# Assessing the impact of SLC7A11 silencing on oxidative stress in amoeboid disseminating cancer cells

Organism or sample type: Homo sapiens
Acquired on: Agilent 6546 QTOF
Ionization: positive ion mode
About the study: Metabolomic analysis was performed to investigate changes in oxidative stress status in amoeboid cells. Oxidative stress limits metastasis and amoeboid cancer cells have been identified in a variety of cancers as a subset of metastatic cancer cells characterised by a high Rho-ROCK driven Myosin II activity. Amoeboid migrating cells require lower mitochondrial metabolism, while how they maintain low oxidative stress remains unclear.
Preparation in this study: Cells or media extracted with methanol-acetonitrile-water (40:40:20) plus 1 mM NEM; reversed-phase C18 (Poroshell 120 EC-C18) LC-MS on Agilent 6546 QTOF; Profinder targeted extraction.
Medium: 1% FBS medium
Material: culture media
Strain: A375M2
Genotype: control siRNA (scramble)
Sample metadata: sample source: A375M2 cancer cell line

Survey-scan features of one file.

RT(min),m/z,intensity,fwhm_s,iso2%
18.24,282.277,1.3e4,30,-
18.24,337.159,7.9e3,15,-
18.25,339.175,1.4e4,17,-
18.27,599.233,8.9e3,5,-
18.29,555.394,1.5e4,8,-
18.30,803.537,3.9e4,55,-
18.30,429.237,3.4e4,65,16
18.30,407.164,1.3e4,6,-
18.30,673.205,6.2e3,5,-
18.32,372.363,1.3e4,44,-
18.34,312.360,3.5e4,6,-
18.34,943.653,1.1e4,69,-
18.35,389.169,6.4e3,7,-
18.37,365.190,8.2e3,7,-
18.37,400.340,6.9e3,5,-
18.39,428.371,3.8e4,5,-
18.39,423.196,2.3e4,11,-
18.39,653.358,7.9e3,7,-
18.40,372.345,2.4e4,6,-
18.44,226.950,8.6e3,128,-
18.44,653.355,6.3e3,8,-
18.45,804.541,2.0e4,60,22
18.45,571.359,6.1e3,138,-
18.47,149.022,2.7e4,64,-
18.47,116.088,7.5e3,131,-
18.47,397.158,6.6e3,6,-
18.49,944.657,7.1e3,45,-
18.50,609.331,2.2e4,7,16
18.50,186.220,2.2e4,5,-
18.55,298.344,4.1e4,8,-
18.55,391.281,1.2e4,68,-
18.57,353.133,1.1e4,6,-
18.60,556.367,8.9e3,103,-
18.60,599.233,6.3e3,5,-
18.62,209.152,1.1e4,8,-
18.65,416.370,1.4e4,6,-
18.69,549.233,3.9e4,6,9
18.70,943.658,8.1e3,21,-
18.79,385.376,6.5e3,7,-
18.80,324.360,4.6e4,10,-
18.80,365.112,2.0e4,6,-
18.80,301.138,1.0e4,58,-
18.82,323.121,1.9e4,6,-
18.84,1051.854,9.5e3,21,-
18.85,413.191,2.1e4,6,-
18.89,885.516,3.7e4,6,23
18.89,147.079,2.4e4,6,-
18.89,119.084,8.4e3,4,-
18.89,547.247,7.1e3,5,-
18.89,481.401,6.2e3,6,-
18.90,347.180,1.3e4,7,-
18.90,369.381,9.5e3,15,-
18.95,475.321,1.5e4,10,-
18.95,569.382,8.1e3,7,-
18.95,457.150,7.1e3,6,-
18.95,498.304,6.2e3,7,-
18.97,1083.786,6.7e3,8,51
19.00,431.295,4.6e4,8,-
19.00,311.292,1.9e4,5,-
19.00,556.453,1.4e4,5,-
19.02,426.339,7.3e3,8,-
19.02,560.466,6.3e3,47,-
19.04,1055.816,6.2e3,15,-
19.07,343.243,3.8e4,8,-
19.07,311.310,7.0e3,42,-
19.07,241.176,6.8e3,7,-
19.09,299.217,2.7e4,8,-
19.10,428.370,6.4e3,7,-
19.12,351.175,1.2e4,16,-
19.14,312.360,3.9e4,5,-
19.14,400.376,3.4e4,5,-
19.14,1051.854,1.2e4,16,-
19.14,439.227,9.1e3,16,-
19.17,556.383,8.7e3,62,-
19.19,289.152,3.5e4,7,-
19.20,541.394,6.1e3,53,-
19.22,641.309,1.8e4,14,12
19.22,497.218,7.4e3,5,-
19.24,451.227,1.5e4,6,-
19.25,345.165,1.5e4,6,-
19.25,431.312,1.4e4,6,-
19.27,444.401,7.1e3,6,-
19.29,241.120,1.6e4,6,-
19.29,213.126,1.3e4,6,-
19.29,273.146,1.1e4,7,-
19.30,351.133,2.2e4,6,-
19.30,243.134,1.6e4,7,-
19.30,865.534,1.1e4,7,32
19.30,305.171,8.4e3,12,-
19.34,143.084,8.2e3,11,-
19.35,556.399,7.3e3,20,-
19.35,219.173,6.9e3,7,-
19.35,402.356,6.8e3,11,-
19.37,199.110,1.2e4,8,-
19.37,227.105,7.0e3,7,-
19.37,128.061,6.5e3,10,-
19.40,388.386,3.7e4,9,-
19.40,564.334,7.7e3,12,-
19.42,415.206,7.7e3,9,-
19.42,445.311,6.4e3,16,-
19.44,235.168,4.3e4,7,-
19.44,584.482,1.1e4,5,-
19.45,189.126,1.2e4,6,-
19.47,493.238,1.4e4,7,-
19.49,352.243,2.0e4,7,-
19.49,249.183,1.4e4,7,-
19.50,567.274,2.6e4,7,-
19.54,465.242,2.1e4,6,-
19.57,294.204,2.7e4,10,-
19.57,235.131,2.3e4,6,-
19.57,277.178,1.7e4,9,-
19.57,471.290,6.6e3,9,-
19.59,161.095,3.1e4,7,-
19.59,315.134,1.9e4,7,-
19.59,575.330,1.1e4,7,-
19.59,813.561,1.0e4,11,28
19.59,435.196,1.0e4,5,-
19.60,340.391,3.3e4,6,-
19.60,203.105,2.3e4,7,-
19.60,179.105,8.6e3,7,-
19.62,607.239,1.6e4,6,-
19.65,801.491,9.2e3,5,-
19.65,762.590,6.8e3,5,-
19.67,460.411,7.6e3,5,-
19.72,757.466,1.0e4,7,-
19.74,479.258,1.5e4,7,-
19.75,399.234,1.2e4,6,-
19.75,437.191,1.2e4,6,-
19.75,416.262,8.8e3,6,-
19.75,458.283,7.3e3,5,-
19.75,530.421,6.2e3,5,-
19.77,713.440,1.6e4,6,-
19.77,497.212,1.2e4,6,-
19.77,467.224,9.9e3,5,-
19.77,413.337,6.5e3,26,-
19.79,395.203,2.2e4,6,-
19.79,1019.603,1.5e4,6,-
19.79,526.273,1.2e4,5,-
19.79,512.282,9.2e3,6,-
19.79,225.110,8.5e3,6,-
19.80,484.251,3.7e4,5,-
19.80,505.180,2.3e4,6,13
19.80,365.134,2.2e4,13,-
19.82,669.413,1.9e4,6,-
19.82,565.228,1.0e4,9,-
19.82,665.440,7.1e3,8,-
19.84,664.459,6.5e3,7,-
19.85,519.409,1.3e4,6,-
19.85,593.290,1.3e4,5,-
19.85,480.401,1.1e4,4,-
19.87,597.234,4.9e4,5,9
19.87,421.229,4.0e4,5,-
19.87,625.389,2.3e4,6,-
19.87,475.227,2.1e4,6,-
19.87,620.434,8.8e3,6,-
19.89,445.253,1.0e4,7,-
19.89,621.414,9.0e3,11,-
19.90,529.426,1.3e4,5,-
19.90,511.190,8.9e3,5,-
19.92,581.362,3.0e4,6,-
